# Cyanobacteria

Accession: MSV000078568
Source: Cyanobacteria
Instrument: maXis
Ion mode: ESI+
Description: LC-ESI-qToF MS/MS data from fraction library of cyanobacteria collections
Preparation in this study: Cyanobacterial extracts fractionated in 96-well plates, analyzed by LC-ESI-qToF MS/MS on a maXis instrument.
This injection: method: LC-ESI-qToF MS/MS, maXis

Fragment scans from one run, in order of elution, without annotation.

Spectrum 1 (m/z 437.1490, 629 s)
Product m/z | RelativeIntensity [%]
129.9928 | 23.1
175.0688 | 24.8
184.8898 | 22.0
185.8869 | 27.7
186.8948 | 22.5
243.9429 | 20.2
252.8815 | 28.3
301.9790 | 20.2
308.0157 | 23.7
350.7814 | 20.8
357.1950 | 22.0
362.3444 | 26.0
364.3501 | 23.1
371.1352 | 22.5
371.1780 | 27.7
375.2718 | 22.0
391.3974 | 22.5
406.7095 | 32.9
434.2888 | 100.0
435.1422 | 22.5
435.1955 | 20.2
435.3498 | 16.8

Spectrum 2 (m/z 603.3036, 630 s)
Product m/z | RelativeIntensity [%]
110.0403 | 42.3
223.0929 | 44.2
238.1560 | 50.9
241.1103 | 51.9
251.1661 | 59.6
270.9757 | 45.2
329.2405 | 42.3
334.0132 | 42.3
372.3859 | 45.2
401.9357 | 40.4
441.3074 | 41.3
463.3093 | 43.2
464.3723 | 55.7
464.4023 | 46.2
465.0500 | 54.8
504.3679 | 45.2
550.3066 | 41.3
568.2839 | 59.6
570.8676 | 40.4
601.4022 | 72.1
601.4573 | 100.0
601.5248 | 62.5

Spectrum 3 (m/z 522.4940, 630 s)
Product m/z | RelativeIntensity [%]
163.1138 | 54.0
164.1182 | 61.0
263.1158 | 46.0
270.3166 | 96.0
271.1454 | 43.0
277.0632 | 55.0
280.2756 | 57.0
320.8703 | 68.0
397.2970 | 100.0
406.3683 | 41.0
442.3004 | 57.0
455.3594 | 41.0
457.3639 | 88.0
465.8099 | 47.0
478.1049 | 45.0
497.2292 | 55.0
519.3243 | 49.0
519.4644 | 53.0
519.5688 | 41.0
519.8530 | 56.0
520.3919 | 54.0
520.5806 | 55.0

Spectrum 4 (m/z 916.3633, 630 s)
Product m/z | RelativeIntensity [%]
133.1059 | 3.9
226.9495 | 6.5
242.1187 | 4.2
243.9397 | 4.4
247.9343 | 4.2
344.1618 | 6.4
355.2837 | 6.2
363.1848 | 4.2
402.3187 | 4.7
427.2823 | 4.9
434.2918 | 8.8
442.1481 | 4.3
451.2031 | 4.0
501.3930 | 100.0
502.3940 | 28.2
503.3946 | 6.6
593.2637 | 6.2
724.3406 | 4.1
872.4998 | 4.6
898.5371 | 10.7
899.5378 | 6.9
900.5219 | 7.3

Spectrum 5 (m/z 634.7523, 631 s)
Product m/z | RelativeIntensity [%]
127.0374 | 29.6
155.0687 | 37.0
158.9629 | 100.0
185.0412 | 29.0
191.1381 | 29.0
226.9551 | 59.3
280.9356 | 36.4
303.9081 | 33.3
311.2932 | 29.0
321.1686 | 42.6
353.2118 | 29.0
356.3416 | 30.9
362.9254 | 58.0
364.9538 | 30.9
365.1899 | 46.3
423.6619 | 31.5
430.9129 | 80.3
498.8921 | 44.4
522.2348 | 52.5
563.8381 | 33.3
565.4506 | 33.9
632.4465 | 53.1

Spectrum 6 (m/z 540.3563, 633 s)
Product m/z | RelativeIntensity [%]
121.0623 | 54.0
149.0980 | 22.1
243.9395 | 22.1
265.9604 | 29.1
269.9888 | 25.8
271.1531 | 100.0
336.2789 | 23.0
336.9249 | 41.8
346.9302 | 24.4
353.2618 | 36.6
375.2250 | 24.9
397.2935 | 70.9
398.2573 | 24.9
398.2961 | 35.7
413.2162 | 23.5
523.4319 | 50.2
537.3411 | 40.8
538.2625 | 23.9
538.3348 | 25.8
538.4223 | 23.9
538.5853 | 58.7
540.3500 | 27.2

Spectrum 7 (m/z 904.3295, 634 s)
Product m/z | RelativeIntensity [%]
226.9506 | 81.8
362.9301 | 42.4
501.3857 | 100.0
502.3986 | 30.5
503.3997 | 26.7
515.2484 | 31.8
651.2599 | 65.1
652.2697 | 54.1
748.4317 | 99.1
749.4426 | 29.9
750.4313 | 28.3
770.8452 | 28.6
824.4947 | 27.0
848.4425 | 35.8
860.4796 | 37.4
861.4764 | 40.9
862.4890 | 28.6
866.5045 | 34.3
868.5242 | 62.9
886.4896 | 81.1
888.4929 | 41.5
902.4927 | 34.6

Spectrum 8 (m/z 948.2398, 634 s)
Product m/z | RelativeIntensity [%]
226.9496 | 39.1
270.9821 | 63.9
352.8901 | 42.2
368.9338 | 32.5
379.9234 | 31.9
401.9315 | 44.0
406.9741 | 28.3
440.2126 | 31.3
455.3126 | 34.9
501.3865 | 100.0
543.3946 | 31.9
592.2654 | 29.5
601.4540 | 31.9
611.3972 | 29.5
640.1539 | 31.9
676.8591 | 29.5
692.9021 | 31.9
844.3969 | 29.5
848.3322 | 42.2
848.3438 | 30.7
913.5660 | 28.3
916.4001 | 31.3

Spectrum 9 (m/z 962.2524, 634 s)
Product m/z | RelativeIntensity [%]
150.1326 | 71.6
177.1655 | 56.8
217.1010 | 58.0
226.9513 | 90.1
256.9641 | 65.5
362.9280 | 65.5
434.2830 | 56.8
454.2134 | 63.0
492.2626 | 59.3
494.1940 | 59.3
592.2751 | 65.5
633.2608 | 64.2
676.3185 | 70.4
829.8712 | 59.3
861.3973 | 86.4
928.5740 | 63.0
942.4860 | 65.5
945.4515 | 80.2
957.4910 | 93.9
958.4415 | 66.7
958.9503 | 100.0
959.9511 | 59.3

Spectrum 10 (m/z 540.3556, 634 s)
Product m/z | RelativeIntensity [%]
121.0636 | 14.1
142.0610 | 14.6
226.9538 | 21.0
240.2642 | 14.3
267.0979 | 13.0
271.1523 | 45.8
271.1918 | 13.0
299.2530 | 13.3
312.2242 | 13.8
333.9549 | 17.7
343.2188 | 18.4
353.2640 | 19.2
374.3506 | 14.1
397.2918 | 100.0
398.2910 | 24.8
399.2962 | 20.5
405.8508 | 14.3
458.9418 | 16.9
523.4353 | 22.5
524.4309 | 14.3
538.3942 | 15.1
538.5928 | 15.9

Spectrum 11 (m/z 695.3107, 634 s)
Product m/z | RelativeIntensity [%]
109.1028 | 39.0
111.1200 | 34.0
137.1354 | 39.7
245.1626 | 40.4
246.1857 | 35.5
279.1572 | 39.7
284.1870 | 37.6
311.2966 | 38.3
319.2289 | 34.0
336.9582 | 34.0
337.1347 | 54.6
357.1496 | 36.2
412.6867 | 36.2
489.1460 | 39.7
511.3682 | 36.2
562.3032 | 37.6
626.4473 | 43.2
662.9605 | 36.2
678.8101 | 39.7
692.5179 | 47.5
693.4177 | 48.2
693.4678 | 100.0

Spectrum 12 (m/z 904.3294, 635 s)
Product m/z | RelativeIntensity [%]
226.9525 | 100.0
430.9149 | 26.5
482.5359 | 15.5
498.8990 | 19.5
501.3857 | 27.1
634.8707 | 25.4
651.2713 | 22.1
653.2675 | 19.0
661.2892 | 19.0
702.8687 | 33.1
748.4299 | 26.3
749.4512 | 21.2
770.8558 | 18.6
789.4280 | 18.2
824.5031 | 16.2
860.4796 | 16.4
861.4785 | 30.4
868.5267 | 22.5
886.4987 | 30.4
887.4957 | 18.8
900.5052 | 16.0
902.5630 | 18.2

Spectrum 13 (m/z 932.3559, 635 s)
Product m/z | RelativeIntensity [%]
199.1494 | 37.7
226.9489 | 78.5
353.2737 | 49.1
501.3929 | 89.3
502.4012 | 70.1
509.5831 | 43.7
553.2514 | 41.9
572.2933 | 37.7
608.2652 | 43.7
681.4066 | 65.9
682.4104 | 44.9
683.4114 | 39.5
864.4877 | 87.4
866.4845 | 89.9
896.5138 | 67.1
897.5240 | 100.0
898.5192 | 56.3
914.5310 | 88.1
915.5241 | 82.1
916.5242 | 52.7
917.5370 | 44.3
930.5010 | 36.5

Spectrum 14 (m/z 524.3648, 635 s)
Product m/z | RelativeIntensity [%]
108.0763 | 5.3
167.1042 | 6.3
184.8923 | 5.8
225.1066 | 4.6
254.2915 | 4.5
270.3116 | 8.2
271.1609 | 10.7
272.3105 | 4.7
284.2708 | 4.7
363.1353 | 6.2
375.3062 | 4.8
388.8463 | 4.8
417.3692 | 4.8
479.1366 | 5.8
488.3385 | 5.4
488.9216 | 4.6
520.7940 | 5.0
521.3087 | 5.0
521.4166 | 37.8
522.4211 | 18.6
522.5957 | 100.0
524.3607 | 7.7

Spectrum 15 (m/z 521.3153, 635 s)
Product m/z | RelativeIntensity [%]
121.0645 | 28.6
135.0761 | 50.0
165.0935 | 28.0
207.1017 | 26.8
217.0793 | 27.4
252.8775 | 26.2
254.2503 | 28.0
270.3115 | 53.0
294.2413 | 28.0
320.3001 | 29.2
349.2696 | 37.5
397.2936 | 41.7
398.3330 | 31.0
405.3299 | 26.2
441.2956 | 84.5
442.2962 | 36.3
457.3829 | 30.4
481.3607 | 42.9
485.2982 | 36.3
518.3635 | 100.0
519.3232 | 26.8
519.3680 | 36.3

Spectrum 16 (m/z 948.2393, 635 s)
Product m/z | RelativeIntensity [%]
200.9629 | 37.9
226.9492 | 77.0
257.2098 | 33.5
311.9325 | 34.8
327.1423 | 34.2
362.9306 | 34.8
441.3157 | 41.0
498.9123 | 41.0
501.3892 | 100.0
502.3849 | 38.5
524.2056 | 42.8
535.2851 | 37.3
543.3866 | 41.0
548.2357 | 38.5
641.4435 | 32.9
647.2274 | 34.2
772.3878 | 35.4
863.9327 | 32.3
886.3915 | 42.8
923.9409 | 33.5
930.4060 | 58.4
944.5366 | 35.4

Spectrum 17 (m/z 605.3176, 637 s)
Product m/z | RelativeIntensity [%]
73.8947 | 27.1
132.9889 | 27.6
135.1086 | 28.5
163.0492 | 22.4
185.0738 | 22.4
226.9509 | 53.7
240.1788 | 22.4
265.9586 | 25.7
385.8931 | 22.9
401.9378 | 36.0
426.3121 | 22.4
442.2930 | 22.4
455.3510 | 22.0
463.3094 | 26.2
469.3663 | 25.2
471.3821 | 22.4
510.3295 | 25.2
572.3616 | 26.2
601.4495 | 23.4
602.4659 | 34.1
603.3544 | 38.8
603.4200 | 100.0

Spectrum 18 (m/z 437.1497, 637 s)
Product m/z | RelativeIntensity [%]
113.0944 | 18.6
116.0530 | 16.2
135.1155 | 16.2
172.1164 | 16.2
184.8951 | 19.4
220.9402 | 17.4
226.9767 | 17.4
295.2971 | 16.6
298.1423 | 18.6
319.1402 | 17.4
319.2860 | 15.0
320.8628 | 15.8
363.1507 | 16.6
371.1614 | 49.4
374.2672 | 31.6
375.2717 | 24.1
399.2194 | 16.2
409.0405 | 17.4
434.2892 | 100.0
434.3703 | 15.8
435.2422 | 16.2
435.2914 | 64.0

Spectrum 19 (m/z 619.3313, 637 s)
Product m/z | RelativeIntensity [%]
169.0883 | 59.3
189.0338 | 48.9
194.0933 | 54.7
197.2248 | 47.7
211.0988 | 53.5
238.2605 | 53.5
259.1188 | 52.3
267.1891 | 47.7
282.9673 | 57.0
303.2252 | 61.6
419.2783 | 54.7
511.2830 | 50.0
519.3557 | 50.0
550.4699 | 58.2
551.3669 | 60.5
573.3586 | 53.5
581.4655 | 52.3
609.4063 | 66.3
613.8356 | 57.0
616.3922 | 96.5
616.5800 | 86.0
617.4561 | 100.0

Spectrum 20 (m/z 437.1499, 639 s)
Product m/z | RelativeIntensity [%]
137.0561 | 18.1
154.9720 | 15.6
155.1058 | 30.8
167.9954 | 19.0
172.1137 | 15.6
173.1281 | 18.1
175.0791 | 19.0
232.9789 | 19.0
279.1338 | 24.5
302.9858 | 17.7
331.0012 | 16.5
335.2580 | 19.0
375.2695 | 31.6
376.2936 | 18.6
420.4033 | 16.9
434.2040 | 20.2
434.2886 | 100.0
434.3409 | 17.3
435.2310 | 15.6
435.2874 | 69.2
435.3491 | 19.0
435.3867 | 19.0

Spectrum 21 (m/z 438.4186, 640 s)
Product m/z | RelativeIntensity [%]
119.0866 | 55.2
127.1495 | 63.5
132.9634 | 56.2
174.0221 | 42.7
204.1736 | 41.7
214.2472 | 53.1
226.9434 | 48.9
232.9818 | 41.7
238.8226 | 48.9
243.9425 | 100.0
270.3206 | 40.6
306.1251 | 40.6
308.6721 | 39.6
315.1516 | 84.3
364.2621 | 43.7
369.2699 | 41.7
375.2711 | 39.6
384.2680 | 43.7
386.3383 | 57.3
418.7807 | 55.2
427.2282 | 58.3
436.4283 | 65.6

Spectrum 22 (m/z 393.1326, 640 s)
Product m/z | RelativeIntensity [%]
107.9687 | 51.7
149.0202 | 42.7
153.1613 | 41.6
158.9610 | 92.1
184.8922 | 43.8
204.0912 | 52.8
226.9554 | 56.2
228.2103 | 42.7
276.8678 | 49.4
283.2984 | 52.8
350.8926 | 45.0
390.1772 | 45.0
391.2025 | 100.0
391.2621 | 79.8

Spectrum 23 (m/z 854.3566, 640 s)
Product m/z | RelativeIntensity [%]
110.0610 | 5.6
215.1453 | 4.1
226.9510 | 8.3
323.2590 | 3.3
369.3081 | 4.3
394.2048 | 3.1
420.3378 | 4.1
424.3743 | 3.3
434.2872 | 5.7
438.5007 | 10.9
439.5099 | 3.8
441.2958 | 100.0
442.3005 | 15.6
454.5184 | 3.3
460.2554 | 3.3
470.3645 | 4.2
501.3916 | 4.3
502.3931 | 6.0
691.4146 | 3.3
850.6239 | 3.3
852.0464 | 3.2
852.5125 | 3.8

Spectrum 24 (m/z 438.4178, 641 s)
Product m/z | RelativeIntensity [%]
158.9609 | 32.1
165.0140 | 35.8
214.2530 | 56.0
216.9265 | 29.8
221.2328 | 44.0
226.9583 | 42.5
232.9878 | 29.8
242.2824 | 39.5
257.2701 | 35.8
281.3189 | 34.3
284.2268 | 44.8
288.9229 | 38.8
289.0447 | 37.3
324.1325 | 29.1
355.1399 | 28.4
371.1604 | 100.0
423.4236 | 36.6
435.2949 | 30.6
436.1548 | 29.8
436.2097 | 36.6
436.2936 | 47.0
436.3989 | 34.3

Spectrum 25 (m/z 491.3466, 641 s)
Product m/z | RelativeIntensity [%]
111.0821 | 36.3
158.9709 | 31.5
184.8894 | 31.5
200.9533 | 35.5
211.0942 | 61.3
213.7901 | 32.3
215.1452 | 30.7
268.0643 | 37.9
272.9706 | 33.1
353.2636 | 41.9
356.9122 | 30.7
377.3285 | 32.3
402.8132 | 33.1
413.2968 | 37.1
471.7853 | 31.5
473.2907 | 31.5
488.3267 | 70.2
488.3744 | 31.5
488.5182 | 32.3
489.2202 | 40.3
489.3380 | 52.4
489.3872 | 100.0

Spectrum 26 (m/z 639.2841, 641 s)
Product m/z | RelativeIntensity [%]
129.9857 | 40.0
221.1440 | 40.0
226.9524 | 39.3
232.9726 | 31.0
235.1037 | 35.2
256.2434 | 33.8
283.2582 | 100.0
287.1464 | 48.3
364.9232 | 31.7
380.2100 | 33.8
388.8574 | 29.0
410.8730 | 35.9
430.9272 | 30.3
501.3984 | 39.3
502.8308 | 31.0
535.4087 | 30.3
569.4206 | 37.2
589.4639 | 35.2
592.3034 | 33.1
615.8329 | 31.0
636.5453 | 33.1
637.3911 | 44.2

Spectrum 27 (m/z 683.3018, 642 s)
Product m/z | RelativeIntensity [%]
189.0854 | 67.5
202.1229 | 57.8
214.9906 | 69.9
226.9490 | 100.0
243.9455 | 51.8
265.9637 | 51.8
289.0143 | 63.8
308.1093 | 51.8
316.2312 | 54.2
329.2509 | 53.0
362.9278 | 75.9
406.1831 | 53.0
447.9155 | 54.2
528.7025 | 59.0
585.4702 | 51.8
613.3322 | 87.9
615.3491 | 56.6
627.5378 | 53.0
650.6179 | 57.8
651.3998 | 69.9
679.4523 | 56.6
680.5162 | 66.2

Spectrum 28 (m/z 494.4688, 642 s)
Product m/z | RelativeIntensity [%]
121.0686 | 3.9
133.0833 | 6.8
158.9657 | 4.2
165.0891 | 7.5
166.0943 | 4.9
226.9517 | 8.7
227.0839 | 3.2
227.1271 | 100.0
228.1292 | 10.7
240.2975 | 3.3
242.2914 | 9.2
353.2674 | 57.7
354.2675 | 8.0
362.2664 | 4.5
427.3304 | 4.3
447.3002 | 3.2
491.4383 | 10.6
492.2548 | 3.5
492.2922 | 5.4
492.4396 | 6.9
492.5555 | 5.3
492.7913 | 3.4

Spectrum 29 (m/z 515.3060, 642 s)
Product m/z | RelativeIntensity [%]
107.0421 | 39.0
107.9106 | 44.2
116.0547 | 51.4
173.1146 | 42.5
220.0737 | 49.6
249.1069 | 45.1
327.1937 | 41.6
331.9678 | 53.1
343.2144 | 45.1
355.2782 | 39.8
389.2572 | 41.6
395.2361 | 44.2
429.1671 | 41.6
441.3073 | 56.6
444.2960 | 39.0
447.2665 | 49.6
466.6679 | 45.1
469.3672 | 39.0
472.7923 | 41.6
477.3054 | 93.9
477.3450 | 50.5
513.3939 | 100.0

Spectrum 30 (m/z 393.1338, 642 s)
Product m/z | RelativeIntensity [%]
149.1341 | 100.0
158.9620 | 65.5
177.1624 | 72.7
234.1888 | 92.8
255.2088 | 76.4
319.2103 | 70.9
333.1617 | 87.3
351.2574 | 81.8
377.3744 | 98.2
390.2173 | 80.0
390.2646 | 72.7
391.1566 | 58.2
391.2618 | 65.5
